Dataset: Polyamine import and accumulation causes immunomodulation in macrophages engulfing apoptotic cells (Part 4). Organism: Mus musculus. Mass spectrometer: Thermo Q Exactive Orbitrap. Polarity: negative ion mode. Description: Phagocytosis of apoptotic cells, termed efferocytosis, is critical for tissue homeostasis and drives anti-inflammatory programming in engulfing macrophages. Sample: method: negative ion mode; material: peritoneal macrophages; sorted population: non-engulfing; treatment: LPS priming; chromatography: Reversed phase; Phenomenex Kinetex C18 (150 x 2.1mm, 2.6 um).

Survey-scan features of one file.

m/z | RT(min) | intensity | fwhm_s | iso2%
143.053 | 1.56 | 9.2e3 | 22 | -
164.082 | 1.56 | 7.3e3 | 5 | -
117.986 | 1.56 | 6.5e3 | 6 | -
228.964 | 1.57 | 2.3e4 | 29 | -
85.993 | 1.57 | 5.4e3 | 2 | -
118.965 | 1.58 | 5.9e4 | 19 | -
132.966 | 1.58 | 6.5e3 | 14 | -
186.953 | 1.59 | 1.1e4 | 21 | -
141.021 | 1.59 | 1.0e4 | 5 | -
129.065 | 1.59 | 5.5e3 | 2 | -
130.094 | 1.59 | 5.3e3 | 3 | -
159.014 | 1.60 | 7.0e3 | 5 | -
138.018 | 1.60 | 1.6e4 | 2 | -
90.026 | 1.61 | 7.5e3 | 18 | -
107.940 | 1.61 | 7.2e3 | 5 | -
143.990 | 1.61 | 6.1e3 | 4 | -
177.040 | 1.61 | 5.8e3 | 3 | -
131.033 | 1.62 | 1.8e4 | 49 | -
76.011 | 1.62 | 8.7e3 | 25 | -
173.117 | 1.62 | 7.3e3 | 7 | -
164.963 | 1.62 | 6.0e3 | 3 | -
152.082 | 1.62 | 5.1e3 | 4 | -
170.943 | 1.63 | 6.3e3 | 2 | -
106.013 | 1.63 | 1.8e4 | 46 | -
145.050 | 1.63 | 1.6e4 | 14 | -
114.037 | 1.63 | 1.4e4 | 47 | -
227.201 | 1.63 | 1.0e4 | 19 | -
197.962 | 1.63 | 8.5e3 | 8 | -
224.938 | 1.63 | 7.7e3 | 3 | -
109.998 | 1.63 | 6.3e3 | 6 | -
234.975 | 1.64 | 5.6e4 | 17 | -
90.018 | 1.64 | 5.2e4 | 45 | -
214.948 | 1.64 | 2.5e4 | 13 | -
178.942 | 1.64 | 1.3e4 | 11 | -
192.964 | 1.64 | 1.0e4 | 12 | -
78.984 | 1.64 | 9.2e3 | 9 | -
148.039 | 1.64 | 7.7e3 | 6 | -
189.966 | 1.64 | 7.3e3 | 4 | -
72.992 | 1.65 | 1.5e5 | 48 | -
73.015 | 1.65 | 8.1e4 | 44 | -
76.986 | 1.65 | 7.7e4 | 45 | -
174.991 | 1.65 | 5.6e4 | 22 | -
172.993 | 1.65 | 4.1e4 | 10 | -
164.926 | 1.65 | 1.8e4 | 6 | -
177.967 | 1.65 | 1.6e4 | 17 | -
160.938 | 1.65 | 1.5e4 | 12 | -
130.982 | 1.65 | 1.3e4 | 14 | -
190.928 | 1.65 | 1.1e4 | 9 | -
118.917 | 1.65 | 6.7e3 | 9 | -
146.960 | 1.66 | 1.4e5 | 14 | -
160.976 | 1.66 | 1.1e5 | 20 | -
236.971 | 1.66 | 2.4e4 | 14 | -
116.932 | 1.66 | 1.8e4 | 14 | -
206.943 | 1.66 | 1.6e4 | 13 | -
136.931 | 1.66 | 1.2e4 | 13 | -
144.073 | 1.66 | 7.5e3 | 9 | -
144.110 | 1.66 | 7.0e3 | 6 | -
159.938 | 1.66 | 6.7e3 | 3 | -
166.923 | 1.66 | 5.7e3 | 4 | -
201.025 | 1.66 | 4.4e4 | 12 | -
158.977 | 1.66 | 2.4e4 | 11 | -
222.955 | 1.66 | 1.3e4 | 12 | -
144.998 | 1.66 | 1.1e4 | 10 | -
117.037 | 1.66 | 1.0e4 | 18 | -
189.979 | 1.66 | 9.7e3 | 10 | -
184.076 | 1.66 | 7.3e3 | 7 | -
106.927 | 1.66 | 7.0e3 | 2 | -
192.958 | 1.66 | 6.7e3 | 3 | -
203.982 | 1.66 | 5.7e3 | 4 | -
143.034 | 1.67 | 1.1e4 | 8 | -
163.951 | 1.67 | 1.1e4 | 10 | -
176.969 | 1.67 | 5.4e3 | 4 | -
189.974 | 1.68 | 1.4e4 | 10 | -
282.936 | 1.69 | 1.5e4 | 9 | -
140.001 | 1.69 | 7.0e3 | 4 | -
215.128 | 1.70 | 6.2e4 | 1 | -
270.975 | 1.70 | 5.2e4 | 7 | -
256.959 | 1.70 | 4.8e4 | 8 | -
187.992 | 1.70 | 3.8e4 | 6 | -
242.943 | 1.70 | 3.1e4 | 8 | -
338.962 | 1.70 | 1.6e4 | 5 | -
324.946 | 1.70 | 1.5e4 | 5 | -
242.979 | 1.70 | 1.4e4 | 39 | -
296.951 | 1.70 | 1.3e4 | 14 | -
101.034 | 1.70 | 9.8e4 | 66 | -
220.965 | 1.70 | 8.5e4 | 5 | -
288.953 | 1.70 | 7.2e4 | 4 | -
88.002 | 1.70 | 6.7e4 | 60 | -
183.102 | 1.70 | 5.3e4 | 2 | -
284.990 | 1.70 | 4.6e4 | 6 | -
118.991 | 1.70 | 3.3e4 | 2 | -
220.959 | 1.70 | 3.0e4 | 15 | -
73.039 | 1.70 | 2.8e4 | 58 | -
354.924 | 1.70 | 2.3e4 | 4 | -
165.018 | 1.70 | 2.1e4 | 2 | -
129.974 | 1.70 | 2.0e4 | 4 | -
300.953 | 1.70 | 1.7e4 | 3 | -
170.081 | 1.70 | 1.6e4 | 13 | -
370.956 | 1.70 | 1.4e4 | 2 | -
352.978 | 1.70 | 1.3e4 | 4 | -
155.070 | 1.70 | 1.2e4 | 11 | -
368.940 | 1.70 | 1.1e4 | 2 | -
125.034 | 1.71 | 1.6e5 | 62 | -
150.998 | 1.71 | 1.5e5 | 1 | -
96.008 | 1.71 | 1.5e5 | 65 | -
143.070 | 1.71 | 1.4e5 | 19 | -
209.004 | 1.71 | 1.3e5 | 7 | -
223.019 | 1.71 | 1.1e5 | 5 | -
276.991 | 1.71 | 1.1e5 | 4 | -
159.101 | 1.71 | 8.3e4 | 2 | -
330.963 | 1.71 | 7.5e4 | 4 | -
229.144 | 1.71 | 5.8e4 | 2 | -
344.979 | 1.71 | 4.6e4 | 5 | -
302.969 | 1.71 | 4.0e4 | 4 | -
234.981 | 1.71 | 3.8e4 | 4 | -
358.995 | 1.71 | 2.6e4 | 2 | -
145.086 | 1.71 | 2.5e4 | 16 | -
398.951 | 1.71 | 2.4e4 | 3 | -
87.027 | 1.71 | 2.4e4 | 64 | -
356.941 | 1.71 | 2.3e4 | 3 | -
305.023 | 1.71 | 2.3e4 | 5 | -
384.935 | 1.71 | 2.2e4 | 3 | -
221.957 | 1.71 | 2.1e4 | 14 | -
299.006 | 1.71 | 2.0e4 | 6 | -
234.923 | 1.71 | 1.8e4 | 4 | -
412.966 | 1.71 | 1.6e4 | 2 | -
116.053 | 1.71 | 1.5e4 | 44 | -
316.984 | 1.71 | 1.4e4 | 2 | -
332.922 | 1.71 | 1.4e4 | 2 | -
136.014 | 1.71 | 1.4e4 | 8 | -
199.097 | 1.71 | 1.4e4 | 3 | -
213.112 | 1.71 | 1.4e4 | 3 | -
278.950 | 1.71 | 1.3e4 | 2 | -
170.056 | 1.71 | 1.2e4 | 14 | -
256.155 | 1.72 | 1.1e5 | 2 | -
142.974 | 1.72 | 7.9e4 | 9 | -
316.948 | 1.72 | 6.8e4 | 4 | -
238.989 | 1.72 | 5.2e4 | 4 | -
291.007 | 1.72 | 5.0e4 | 4 | -
113.979 | 1.72 | 4.4e4 | 7 | -
154.061 | 1.72 | 3.5e4 | 57 | -
96.019 | 1.72 | 2.3e4 | 30 | -
211.097 | 1.72 | 2.0e4 | 2 | -
238.931 | 1.72 | 1.7e4 | 5 | -
346.937 | 1.72 | 1.4e4 | 2 | -
157.086 | 1.72 | 1.3e5 | 4 | -
156.990 | 1.72 | 1.2e5 | 7 | -
168.988 | 1.72 | 1.1e5 | 2 | -
110.999 | 1.72 | 6.6e4 | 2 | -
187.097 | 1.72 | 3.4e4 | 3 | -
169.086 | 1.72 | 2.9e4 | 3 | -
154.995 | 1.72 | 2.7e4 | 11 | -
80.964 | 1.72 | 1.6e4 | 49 | -
180.988 | 1.73 | 1.2e5 | 2 | -
173.117 | 1.73 | 8.8e4 | 3 | -
128.958 | 1.73 | 8.7e4 | 9 | -
169.061 | 1.73 | 2.9e4 | 17 | -
227.128 | 1.73 | 2.5e4 | 3 | -
178.993 | 1.73 | 1.5e4 | 4 | -
129.969 | 1.73 | 1.2e4 | 6 | -
100.039 | 1.74 | 1.2e5 | 57 | -
116.933 | 1.74 | 1.2e5 | 2 | -
128.003 | 1.74 | 1.2e5 | 10 | -
137.034 | 1.74 | 9.3e4 | 16 | -
140.985 | 1.74 | 8.2e4 | 53 | -
104.952 | 1.74 | 7.5e4 | 8 | -
187.133 | 1.74 | 6.6e4 | 3 | -
112.980 | 1.74 | 4.7e4 | 11 | -
184.915 | 1.74 | 4.5e4 | 10 | -
141.010 | 1.74 | 4.2e4 | 9 | -
112.981 | 1.74 | 4.0e4 | 10 | -
126.030 | 1.74 | 3.9e4 | 18 | -
94.028 | 1.74 | 3.6e4 | 14 | -
129.004 | 1.74 | 3.2e4 | 7 | -
162.055 | 1.74 | 3.0e4 | 16 | -
197.042 | 1.74 | 2.3e4 | 9 | -
264.934 | 1.74 | 2.3e4 | 4 | -
115.989 | 1.74 | 2.2e4 | 18 | -
143.053 | 1.74 | 1.8e4 | 5 | -
73.011 | 1.74 | 1.6e4 | 5 | -
153.054 | 1.74 | 1.5e4 | 4 | -
113.988 | 1.74 | 1.1e5 | 13 | -
227.041 | 1.74 | 1.1e5 | 3 | -
294.982 | 1.74 | 9.8e4 | 2 | -
230.986 | 1.74 | 8.1e4 | 2 | -
241.573 | 1.74 | 5.8e4 | 2 | -
241.144 | 1.74 | 4.9e4 | 2 | -
234.064 | 1.74 | 4.9e4 | 2 | -
167.019 | 1.74 | 3.2e4 | 3 | -
127.075 | 1.74 | 3.1e4 | 11 | -
247.072 | 1.74 | 3.0e4 | 2 | -
116.923 | 1.74 | 2.3e4 | 9 | -
127.112 | 1.74 | 2.2e4 | 2 | -
158.938 | 1.74 | 1.7e4 | 16 | -
177.040 | 1.74 | 1.6e4 | 4 | -
140.070 | 1.74 | 1.4e4 | 18 | -
249.077 | 1.75 | 6.8e4 | 1 | -
213.025 | 1.75 | 5.4e4 | 3 | -
497.167 | 1.75 | 5.3e4 | 2 | -
137.054 | 1.75 | 1.7e4 | 8 | -
